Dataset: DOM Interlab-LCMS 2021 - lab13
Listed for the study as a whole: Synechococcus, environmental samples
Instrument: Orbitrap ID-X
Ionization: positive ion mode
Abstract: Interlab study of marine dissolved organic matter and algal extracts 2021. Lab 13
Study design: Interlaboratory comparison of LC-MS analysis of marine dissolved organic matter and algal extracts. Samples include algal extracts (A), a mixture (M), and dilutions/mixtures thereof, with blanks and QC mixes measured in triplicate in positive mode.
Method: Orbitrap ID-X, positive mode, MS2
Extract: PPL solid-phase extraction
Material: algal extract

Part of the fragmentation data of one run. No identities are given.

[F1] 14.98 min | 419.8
71.2 100 / 85.2 61 / 99.2 8 / 113.2 7 / 117.2 16 / 173.5 16
173.5 9 / 202.3 4 / 227.5 8 / 285.6 26 / 419.8 6

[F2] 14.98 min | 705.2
244.5 10 / 266.5 18 / 284.6 21 / 285.6 4 / 439.6 4 / 493.0 9
495.8 11 / 496.8 5 / 511.0 100 / 512.0 42 / 529.0 55 / 530.0 22
551.9 6 / 552.9 4 / 608.0 6 / 664.1 7 / 665.1 5 / 687.2 5

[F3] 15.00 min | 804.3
173.5 6 / 173.5 33 / 173.6 4 / 301.4 12 / 313.6 11 / 413.7 100
414.7 27 / 590.1 6 / 608.1 4

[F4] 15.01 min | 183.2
60.0 22 / 114.1 14 / 119.1 44 / 142.1 100 / 155.1 13 / 173.5 8
183.2 7

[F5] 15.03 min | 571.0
87.1 5 / 89.1 86 / 130.2 10 / 133.2 78 / 134.2 6 / 173.5 15
177.3 30 / 221.4 6 / 283.5 5 / 371.6 100 / 372.6 25 / 554.0 6
571.0 21

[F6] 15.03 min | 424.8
89.1 53 / 133.2 42 / 151.2 5 / 173.5 11 / 177.3 7 / 195.3 10
239.4 100 / 240.4 5 / 407.7 8

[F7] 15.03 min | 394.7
89.1 55 / 133.2 27 / 151.2 5 / 177.3 6 / 195.3 100 / 196.3 6
377.7 5

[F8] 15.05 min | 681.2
383.5 8 / 439.6 32 / 440.6 10 / 495.8 100 / 496.8 34 / 551.9 66
552.9 27 / 608.0 62 / 609.0 28 / 664.1 87 / 665.1 53

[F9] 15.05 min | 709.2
173.5 23 / 383.5 7 / 439.6 30 / 440.6 8 / 495.8 100 / 496.8 42
551.9 59 / 552.9 24 / 608.0 44 / 609.0 24 / 664.1 77 / 665.1 45
709.2 16

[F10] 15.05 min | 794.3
88.3 1 / 88.3 2 / 88.4 1 / 88.4 2 / 146.9 1 / 169.9 1
173.5 1 / 186.0 1 / 319.5 3 / 320.5 1 / 338.8 1 / 479.5 1
497.8 15 / 498.8 6 / 537.8 5 / 538.8 2 / 569.5 1 / 794.3 100
794.4 1

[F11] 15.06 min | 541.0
89.1 72 / 90.2 4 / 130.2 6 / 133.2 74 / 134.2 4 / 173.5 40
173.5 6 / 177.3 16 / 197.4 6 / 249.4 7 / 283.5 7 / 327.5 100
328.5 24 / 328.6 4 / 541.0 16

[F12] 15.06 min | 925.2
149.2 12 / 173.5 62 / 173.6 25 / 211.1 9 / 223.3 12 / 267.3 12
281.3 22 / 285.3 52 / 286.3 23 / 299.4 52 / 300.4 15 / 309.5 16
313.6 81 / 314.6 14 / 341.4 11 / 355.4 100 / 356.4 28 / 359.4 56
360.4 23 / 371.5 56 / 372.5 23 / 429.5 40 / 430.5 12 / 445.6 17
548.0 15 / 565.0 11 / 692.4 10 / 925.5 12

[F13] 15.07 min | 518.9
71.2 7 / 83.2 19 / 95.2 11 / 109.2 6 / 111.2 16 / 139.2 12
151.2 9 / 157.2 12 / 173.5 21 / 175.3 7 / 189.3 17 / 213.3 19
245.4 47 / 246.4 7 / 313.6 90 / 314.6 26 / 483.8 100 / 484.9 45

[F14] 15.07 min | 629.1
86.0 4 / 89.1 49 / 89.9 3 / 95.2 3 / 130.2 4 / 133.2 46
136.2 5 / 146.8 4 / 146.9 5 / 173.5 7 / 177.3 11 / 246.2 4
248.7 3 / 282.0 4 / 288.4 3 / 308.2 4 / 309.9 4 / 313.6 9
404.5 25 / 405.5 7 / 415.7 45 / 416.7 9 / 432.4 4 / 516.8 29
517.8 9 / 588.1 6 / 629.0 100 / 629.1 17

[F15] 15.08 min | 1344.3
161.4 4 / 173.5 13 / 173.5 40 / 182.6 4 / 184.3 4 / 196.7 4
235.0 4 / 281.4 4 / 283.5 5 / 317.7 5 / 382.9 5 / 383.5 9
401.0 5 / 408.7 4 / 439.6 37 / 440.6 17 / 444.9 5 / 495.8 100
496.8 60 / 505.8 5 / 551.9 66 / 552.9 47 / 608.0 44 / 609.0 42
664.1 82 / 665.1 76 / 714.7 4 / 882.9 5

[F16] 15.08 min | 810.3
90.2 5 / 90.3 6 / 90.3 8 / 106.1 8 / 113.3 9 / 147.3 10
151.4 9 / 161.7 10 / 173.5 100 / 176.1 10 / 183.4 10 / 202.8 11
240.9 10 / 270.3 13 / 274.5 14 / 313.6 14 / 352.8 11 / 459.5 11
497.8 77 / 498.8 25 / 552.0 17 / 555.9 22 / 572.4 12

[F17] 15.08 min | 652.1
88.3 3 / 93.1 5 / 104.4 3 / 106.7 3 / 108.0 3 / 132.0 3
146.8 3 / 146.8 4 / 146.9 5 / 146.9 4 / 148.1 4 / 173.5 4
173.5 5 / 258.2 3 / 278.8 3 / 313.6 4 / 323.6 9 / 350.2 4
356.3 4 / 359.8 3 / 395.6 8 / 463.8 4 / 520.4 4 / 550.5 4
579.4 5 / 635.1 4 / 652.1 100 / 652.2 54

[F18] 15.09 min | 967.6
98.8 4 / 110.4 4 / 125.9 5 / 131.1 5 / 131.5 5 / 147.1 5
148.8 5 / 173.5 100 / 181.7 6 / 237.1 5 / 288.6 7 / 313.6 21
314.6 7 / 352.2 6 / 355.6 13 / 356.1 6 / 381.8 7 / 521.3 8
609.1 8 / 783.1 7 / 900.9 7 / 967.6 9

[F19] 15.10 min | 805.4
95.2 6 / 109.2 5 / 110.3 4 / 117.7 4 / 129.9 5 / 133.2 7
173.5 71 / 225.6 7 / 229.3 6 / 239.8 6 / 262.6 8 / 268.5 6
293.2 7 / 313.6 100 / 314.6 26 / 331.5 7 / 339.1 7 / 342.9 7
351.6 9 / 433.4 8 / 497.8 9 / 549.8 9 / 590.1 12 / 591.1 12
608.1 17 / 697.4 7 / 775.0 7 / 798.4 8

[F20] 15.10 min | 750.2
87.2 25 / 92.2 1 / 96.9 2 / 98.6 2 / 111.6 2 / 120.1 2
127.8 2 / 146.8 3 / 146.8 3 / 146.9 3 / 149.5 2 / 160.6 3
168.0 2 / 173.5 4 / 173.5 3 / 187.4 3 / 190.5 3 / 258.5 4
275.4 4 / 309.1 3 / 313.6 5 / 371.0 3 / 493.7 9 / 497.8 17
504.0 3 / 750.2 100

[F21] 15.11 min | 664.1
383.5 14 / 439.6 40 / 440.6 9 / 495.8 100 / 496.8 30 / 551.9 61
552.9 22 / 608.0 56 / 609.0 25 / 664.1 46

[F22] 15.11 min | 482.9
89.1 52 / 133.2 44 / 177.3 14 / 239.4 4 / 283.5 100 / 284.5 12
465.8 7 / 482.9 6

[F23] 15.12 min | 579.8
173.5 11 / 173.5 13 / 282.6 7 / 295.6 7 / 296.6 9 / 299.6 2
310.6 11 / 313.6 4 / 323.7 13 / 324.6 3 / 324.6 5 / 341.7 7
420.6 4 / 421.7 4 / 492.7 4 / 503.7 52 / 504.7 26 / 507.8 6
535.8 26 / 536.8 13 / 551.8 4 / 579.8 2 / 579.8 100 / 580.1 5
580.2 14

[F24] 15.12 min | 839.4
93.6 12 / 93.6 12 / 93.7 12 / 93.7 12 / 95.2 8 / 165.4 9
173.5 39 / 173.5 80 / 255.5 11 / 262.0 10 / 280.8 10 / 313.6 81
314.6 31 / 350.6 11 / 362.7 10 / 367.6 29 / 367.6 57 / 368.6 12
368.6 13 / 413.8 10 / 497.8 100 / 498.8 40 / 504.9 11 / 526.9 11
585.9 31 / 586.9 13 / 590.1 23 / 685.4 11

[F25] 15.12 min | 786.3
87.4 2 / 124.2 4 / 137.0 2 / 144.4 2 / 146.8 3 / 146.9 2
146.9 2 / 152.5 2 / 160.8 2 / 163.3 2 / 165.3 2 / 168.6 2
173.5 4 / 185.7 2 / 194.2 2 / 207.6 2 / 250.4 2 / 282.1 3
311.5 2 / 313.6 6 / 431.9 2 / 497.8 15 / 498.8 3 / 529.8 5
530.8 3 / 563.0 3 / 672.0 3 / 786.3 100

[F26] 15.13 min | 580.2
173.5 23 / 173.5 61 / 282.6 32 / 283.6 11 / 295.6 41 / 296.6 43
296.6 15 / 297.6 18 / 299.6 11 / 310.6 51 / 311.6 20 / 313.6 19
323.7 44 / 324.6 35 / 324.7 14 / 337.6 16 / 341.7 31 / 342.7 11
503.7 49 / 504.7 77 / 535.8 31 / 536.8 56 / 539.1 10 / 552.8 11
579.8 100 / 580.0 14 / 580.1 26 / 580.2 41

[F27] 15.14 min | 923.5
105.8 5 / 106.8 5 / 111.4 4 / 135.2 5 / 136.4 5 / 160.6 6
162.9 6 / 168.7 6 / 173.5 100 / 213.3 7 / 217.0 7 / 225.3 6
251.4 13 / 292.2 7 / 313.6 26 / 319.4 7 / 325.6 12 / 326.5 7
355.4 10 / 359.4 8 / 564.0 48 / 565.0 57 / 688.4 8 / 866.4 16

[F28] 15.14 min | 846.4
89.6 8 / 91.4 7 / 95.7 7 / 102.9 8 / 106.8 7 / 107.0 8
109.4 8 / 155.1 11 / 173.5 12 / 173.5 21 / 173.5 100 / 173.6 13
179.1 11 / 184.0 12 / 185.9 11 / 211.7 11 / 235.6 12 / 299.6 13
325.8 13 / 497.8 39 / 498.9 14 / 561.4 14 / 710.2 34 / 810.3 57
811.3 39 / 812.3 33

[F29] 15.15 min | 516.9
76.0 5 / 81.2 9 / 95.2 8 / 109.2 7 / 123.2 21 / 133.2 13
136.9 6 / 140.0 5 / 151.8 5 / 173.5 39 / 187.3 19 / 205.6 5
243.4 45 / 244.4 6 / 285.7 6 / 313.6 79 / 314.6 23 / 327.6 6
355.6 9 / 363.5 6 / 367.3 5 / 419.7 6 / 481.9 100 / 482.9 42
517.1 5

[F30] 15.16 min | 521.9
74.9 3 / 85.3 3 / 117.2 3 / 149.2 4 / 173.5 3 / 173.5 13
173.5 4 / 246.3 3 / 368.2 3 / 521.9 100
